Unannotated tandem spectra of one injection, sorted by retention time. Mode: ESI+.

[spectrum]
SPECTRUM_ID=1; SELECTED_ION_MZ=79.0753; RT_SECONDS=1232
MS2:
61.0108	33
62.0186	7
62.9900	3
63.9978	100

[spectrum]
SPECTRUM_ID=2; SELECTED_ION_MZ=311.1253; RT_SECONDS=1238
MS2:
142.9385	100
208.7696	3
311.1258	45

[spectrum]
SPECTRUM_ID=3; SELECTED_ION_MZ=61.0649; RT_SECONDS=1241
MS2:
61.0398	18
61.0649	100
61.0842	28

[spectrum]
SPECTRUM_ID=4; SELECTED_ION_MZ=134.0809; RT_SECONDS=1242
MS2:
51.9338	5
56.0496	9
57.0000	6
57.0336	19
86.0600	17
104.0706	15
116.0705	28
134.0810	100

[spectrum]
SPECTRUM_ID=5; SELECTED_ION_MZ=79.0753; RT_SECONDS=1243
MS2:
60.2870	2
61.0107	36
62.0185	8
62.9900	3
63.9978	100
73.9535	2

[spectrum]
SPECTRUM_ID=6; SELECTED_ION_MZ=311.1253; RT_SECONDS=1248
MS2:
69.0699	2
95.0856	2
142.9384	100
311.1257	48

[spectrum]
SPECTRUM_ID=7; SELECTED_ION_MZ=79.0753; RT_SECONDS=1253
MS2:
61.0107	30
62.0186	6
62.9900	4
63.9978	100

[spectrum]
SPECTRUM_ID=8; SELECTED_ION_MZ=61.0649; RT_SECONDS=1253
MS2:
52.9860	1
61.0649	100

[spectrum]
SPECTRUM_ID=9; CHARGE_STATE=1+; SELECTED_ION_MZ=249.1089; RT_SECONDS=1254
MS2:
52.0547	1
60.0881	1
79.0466	1
118.0778	2
133.1013	2
150.0676	5
161.0960	28
231.1738	4
249.1094	100

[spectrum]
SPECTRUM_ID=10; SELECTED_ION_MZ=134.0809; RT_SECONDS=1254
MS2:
51.9359	6
56.0497	8
57.0337	19
60.9768	6
71.9706	6
74.9871	6
86.0600	20
88.9748	5
104.0706	15
116.0707	29
134.0810	100

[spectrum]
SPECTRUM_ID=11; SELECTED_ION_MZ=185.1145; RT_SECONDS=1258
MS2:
57.9147	4
79.8877	4
80.9049	3
112.0019	4
125.0959	5
129.0699	4
185.1149	100

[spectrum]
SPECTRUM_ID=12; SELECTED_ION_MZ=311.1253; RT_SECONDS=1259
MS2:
90.9765	3
142.9385	100
184.8892	2
311.1258	45

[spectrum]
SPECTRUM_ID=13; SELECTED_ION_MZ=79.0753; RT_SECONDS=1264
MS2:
61.0108	36
62.0185	8
62.9900	3
63.9978	100
77.1419	2

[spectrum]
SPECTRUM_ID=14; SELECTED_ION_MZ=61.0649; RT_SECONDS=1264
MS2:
61.0398	17
61.0649	100
61.0842	32

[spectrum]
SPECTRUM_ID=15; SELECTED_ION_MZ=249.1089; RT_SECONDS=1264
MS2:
56.0802	1
69.0700	1
86.9774	1
118.0777	2
150.0674	4
161.0960	30
176.1196	3
189.1642	1
194.0084	1
211.0535	1
231.1742	3
249.1094	100

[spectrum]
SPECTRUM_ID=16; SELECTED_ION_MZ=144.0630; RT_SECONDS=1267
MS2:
88.0784	2
89.0419	2
102.1277	8
144.0630	100

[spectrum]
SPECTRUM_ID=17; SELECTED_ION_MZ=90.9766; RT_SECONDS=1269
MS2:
62.9820	33
65.0386	100
73.0842	49
90.9765	44

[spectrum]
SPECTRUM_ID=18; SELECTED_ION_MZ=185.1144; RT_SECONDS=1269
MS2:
51.0731	3
85.0458	3
85.1193	3
104.0895	4
112.0896	3
132.9849	3
139.0416	4
185.1148	100

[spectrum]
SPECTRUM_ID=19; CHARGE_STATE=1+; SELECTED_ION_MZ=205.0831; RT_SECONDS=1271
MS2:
57.0702	6
63.9764	6
65.9306	5
71.0604	6
90.9768	11
116.1068	6
149.0234	8
205.0835	100

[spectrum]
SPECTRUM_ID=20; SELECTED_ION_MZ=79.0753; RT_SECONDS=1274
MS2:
61.0107	31
62.0186	7
62.9899	4
63.9978	100

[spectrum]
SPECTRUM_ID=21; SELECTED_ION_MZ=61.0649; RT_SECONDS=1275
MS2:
61.0398	16
61.0649	100
61.0842	33

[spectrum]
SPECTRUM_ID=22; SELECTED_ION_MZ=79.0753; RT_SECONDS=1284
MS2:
61.0108	33
62.0185	8
62.9901	2
63.9978	100

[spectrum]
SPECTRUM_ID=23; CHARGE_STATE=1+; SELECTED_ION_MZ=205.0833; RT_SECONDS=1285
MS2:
87.0441	8
90.9765	7
116.1071	8
129.1534	6
149.0235	12
165.0018	7
205.0835	100

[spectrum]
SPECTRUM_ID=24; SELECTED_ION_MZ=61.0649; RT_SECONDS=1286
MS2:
51.9451	1
61.0649	100

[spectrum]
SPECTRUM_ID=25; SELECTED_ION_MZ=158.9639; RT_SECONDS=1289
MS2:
90.9766	100
131.0854	3
131.1177	25

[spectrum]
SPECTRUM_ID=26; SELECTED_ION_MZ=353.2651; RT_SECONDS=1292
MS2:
75.0728	3
79.9805	3
80.9478	44
90.9548	3
90.9766	41
158.9639	15
253.2513	3
281.2492	3
297.1678	3
308.0352	3
353.2651	100

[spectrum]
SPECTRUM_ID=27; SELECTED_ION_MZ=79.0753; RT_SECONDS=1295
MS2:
52.2212	2
54.3747	2
61.0107	36
62.0185	8
62.9899	4
63.3386	2
63.9978	100
66.6329	2
72.0158	2
73.2042	3

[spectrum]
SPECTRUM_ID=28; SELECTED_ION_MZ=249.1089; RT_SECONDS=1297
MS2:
64.9586	1
97.9004	1
106.9935	1
118.0776	2
124.9652	1
150.0677	9
160.1248	3
161.0960	45
176.1192	4
187.8648	1
193.1223	1
231.1740	4
249.1093	100

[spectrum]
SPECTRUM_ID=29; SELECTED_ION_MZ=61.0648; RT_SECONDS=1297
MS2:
61.0398	16
61.0649	100
61.0842	38

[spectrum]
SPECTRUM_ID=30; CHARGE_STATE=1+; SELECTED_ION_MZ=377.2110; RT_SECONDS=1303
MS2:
84.0929	3
90.9766	6
117.0310	100
145.0801	3
240.0272	10
241.0308	35
377.2134	48

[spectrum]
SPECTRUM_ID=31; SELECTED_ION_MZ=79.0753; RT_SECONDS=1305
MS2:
52.1230	2
54.6335	2
55.5053	2
60.7392	2
61.0108	36
62.0185	9
62.9901	5
63.9978	100

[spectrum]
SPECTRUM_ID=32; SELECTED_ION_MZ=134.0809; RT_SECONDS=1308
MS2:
56.0495	6
57.0337	14
60.9370	5
86.0599	14
104.0705	13
113.9208	6
116.0702	27
134.0810	100

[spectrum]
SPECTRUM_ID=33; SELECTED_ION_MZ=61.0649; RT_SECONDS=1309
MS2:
57.8938	1
61.0649	100

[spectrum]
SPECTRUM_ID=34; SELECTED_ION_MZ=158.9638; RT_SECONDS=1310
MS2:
90.9766	100
131.0855	3
131.1179	24

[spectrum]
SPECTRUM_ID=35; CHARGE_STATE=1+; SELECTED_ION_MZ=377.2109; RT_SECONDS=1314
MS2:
69.0700	4
90.9765	10
117.0309	100
211.0612	8
240.0275	25
241.0307	65
299.2650	5
369.7809	5
377.2139	75

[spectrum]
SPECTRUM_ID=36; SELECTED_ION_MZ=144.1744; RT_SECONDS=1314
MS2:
102.1277	10
144.1746	100

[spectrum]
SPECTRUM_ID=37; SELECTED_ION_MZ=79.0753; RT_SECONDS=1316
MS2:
55.0871	2
57.6475	2
61.0107	31
62.0186	7
62.9901	3
63.9978	100
67.1200	2
74.0747	3

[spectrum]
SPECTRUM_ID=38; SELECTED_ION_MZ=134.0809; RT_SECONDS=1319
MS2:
56.0497	12
57.0337	18
65.0794	6
69.9838	6
86.0600	16
101.1386	6
104.0706	11
116.0707	24
130.9936	6
134.0810	100

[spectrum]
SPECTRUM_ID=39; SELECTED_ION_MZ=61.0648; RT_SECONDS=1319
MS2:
51.9096	1
61.0649	100

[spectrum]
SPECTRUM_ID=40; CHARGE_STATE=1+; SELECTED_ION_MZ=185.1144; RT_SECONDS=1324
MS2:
66.8878	3
91.9796	3
122.8304	4
153.0885	7
185.1148	100

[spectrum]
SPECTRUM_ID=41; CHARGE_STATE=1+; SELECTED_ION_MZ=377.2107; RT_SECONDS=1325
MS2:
70.9985	4
84.0530	4
90.9766	11
117.0310	6
163.1952	3
185.2137	3
211.8304	5
211.8402	4
240.0274	15
241.0307	52
377.2140	100

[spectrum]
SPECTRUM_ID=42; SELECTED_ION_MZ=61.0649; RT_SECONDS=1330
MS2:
59.9967	1
61.0398	16
61.0649	100
61.0842	43

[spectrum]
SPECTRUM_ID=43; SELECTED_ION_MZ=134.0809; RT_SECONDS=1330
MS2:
53.9092	5
56.0496	14
57.0335	12
70.9162	5
86.0600	16
104.0704	12
116.0705	28
128.0105	6
134.0810	100

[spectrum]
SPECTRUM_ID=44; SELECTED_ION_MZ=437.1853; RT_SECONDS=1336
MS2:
90.9766	41
301.2108	100

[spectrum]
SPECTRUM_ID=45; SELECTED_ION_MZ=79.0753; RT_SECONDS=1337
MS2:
53.6706	2
57.4621	2
60.8330	2
61.0108	41
62.0186	11
62.9900	4
63.9978	100
73.1730	2

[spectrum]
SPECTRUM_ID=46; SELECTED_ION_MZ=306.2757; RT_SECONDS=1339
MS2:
80.0683	38
90.9767	72
169.9856	43
205.0036	42
261.9915	60
291.9997	42
306.2755	100

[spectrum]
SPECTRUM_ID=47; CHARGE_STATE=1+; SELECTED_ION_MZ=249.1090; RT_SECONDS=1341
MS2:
62.9818	1
74.0162	1
103.8987	1
114.0357	1
118.0776	2
133.1012	1
137.8276	1
147.0670	1
150.0675	4
160.1243	1
161.0960	32
176.1194	3
180.1497	1
193.1219	1
231.1739	3
249.1093	100

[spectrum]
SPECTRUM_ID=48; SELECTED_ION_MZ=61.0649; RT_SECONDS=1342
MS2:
61.0398	18
61.0649	100
61.0842	43

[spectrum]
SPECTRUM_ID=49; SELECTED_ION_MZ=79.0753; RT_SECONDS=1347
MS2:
54.0217	3
61.0107	34
62.0185	6
62.9900	3
63.9978	100
65.4844	2
70.7262	3

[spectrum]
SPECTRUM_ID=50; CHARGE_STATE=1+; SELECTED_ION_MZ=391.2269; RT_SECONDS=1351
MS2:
117.0310	43
139.1341	4
149.0233	38
357.3746	4
391.2295	100

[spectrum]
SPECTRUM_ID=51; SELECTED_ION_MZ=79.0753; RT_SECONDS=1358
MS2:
61.0108	27
62.0186	8
62.9899	3
63.9978	100

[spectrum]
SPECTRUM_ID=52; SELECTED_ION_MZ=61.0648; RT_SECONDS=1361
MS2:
57.1313	1
61.0649	100

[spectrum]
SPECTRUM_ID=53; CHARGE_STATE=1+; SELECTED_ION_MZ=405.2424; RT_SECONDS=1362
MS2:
64.9776	6
72.0188	4
117.0310	97
190.9740	4
211.8449	6
219.9329	4
223.1931	4
284.7523	4
317.9508	4
367.6726	5
368.1924	4
382.4087	4
405.2453	100

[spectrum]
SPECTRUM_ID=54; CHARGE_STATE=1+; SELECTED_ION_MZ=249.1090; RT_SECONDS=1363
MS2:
58.0276	1
71.9068	1
73.9233	1
77.0001	1
87.8845	1
118.0776	2
133.1013	2
144.1495	1
150.0675	5
160.1243	2
161.0960	31
176.1194	3
189.1636	2
231.1739	4
249.1093	100

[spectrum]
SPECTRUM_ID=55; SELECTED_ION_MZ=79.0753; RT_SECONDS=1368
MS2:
61.0108	35
62.0185	6
63.9978	100
68.2431	3
77.0974	3

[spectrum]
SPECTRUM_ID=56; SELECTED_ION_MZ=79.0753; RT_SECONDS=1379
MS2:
61.0108	37
62.0186	7
63.8078	2
63.9978	100
64.2293	2
65.7025	2
71.5562	2

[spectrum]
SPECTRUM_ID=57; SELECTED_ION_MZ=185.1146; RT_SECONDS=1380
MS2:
139.0418	4
166.0326	3
185.1148	100

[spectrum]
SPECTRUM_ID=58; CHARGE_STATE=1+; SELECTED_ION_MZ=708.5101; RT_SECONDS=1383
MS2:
439.2031	11
495.2654	100
551.3284	75
607.3909	22
663.4517	3

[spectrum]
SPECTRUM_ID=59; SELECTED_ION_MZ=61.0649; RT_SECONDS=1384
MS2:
58.9510	1
61.0649	100

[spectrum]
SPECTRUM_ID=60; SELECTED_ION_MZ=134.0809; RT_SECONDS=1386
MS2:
56.0496	13
57.0336	13
69.0555	6
86.0600	20
104.0705	14
116.0708	21
134.0810	100

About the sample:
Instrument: Q Exactive HF
Sample: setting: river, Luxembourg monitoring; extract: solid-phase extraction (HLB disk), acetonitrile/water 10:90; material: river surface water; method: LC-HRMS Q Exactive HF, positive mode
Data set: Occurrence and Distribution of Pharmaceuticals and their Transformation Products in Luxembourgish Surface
